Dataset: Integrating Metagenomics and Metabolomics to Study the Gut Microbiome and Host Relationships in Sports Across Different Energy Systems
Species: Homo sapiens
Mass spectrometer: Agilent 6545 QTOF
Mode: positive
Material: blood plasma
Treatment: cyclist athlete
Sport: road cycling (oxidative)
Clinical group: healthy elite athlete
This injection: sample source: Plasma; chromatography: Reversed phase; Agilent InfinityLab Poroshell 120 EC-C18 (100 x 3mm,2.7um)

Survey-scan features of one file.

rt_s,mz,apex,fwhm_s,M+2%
909,782.572,4.9e5,98,-
909,808.585,2.7e5,109,-
909,834.602,8.2e4,116,-
909,804.554,7.5e4,9,-
909,756.555,4.9e4,94,-
909,830.568,4.8e4,18,-
909,856.585,1.3e4,45,-
909,816.590,1.1e4,10,-
909,790.575,1.1e4,54,-
909,820.527,9.5e3,31,-
910,704.524,1.7e4,54,-
912,540.448,9.2e3,10,-
923,512.468,1.5e4,4,-
924,724.544,1.8e4,27,-
924,538.485,1.3e4,5,15
927,725.558,5.0e4,40,-
928,701.562,4.7e5,26,-
928,184.074,5.6e4,76,-
928,723.543,4.1e4,23,-
929,703.577,6.3e5,40,10
929,844.527,1.2e4,53,-
931,371.101,1.8e4,4,-
933,806.572,6.6e5,64,-
934,731.606,2.2e4,111,-
935,807.575,3.3e5,63,-
936,371.102,2.5e4,4,22
936,355.070,1.4e4,4,-
936,223.064,9.7e3,4,-
937,806.634,6.3e4,64,-
947,785.648,2.2e4,41,-
949,469.390,2.3e4,5,-
950,521.421,1.8e4,9,-
952,321.316,4.8e4,8,-
952,339.382,3.6e4,9,-
952,184.170,1.1e4,8,-
954,828.553,8.0e4,7,-
955,801.554,6.3e4,7,18
955,219.175,2.4e4,8,-
955,696.652,9.7e3,24,23
956,338.344,1.3e6,9,4
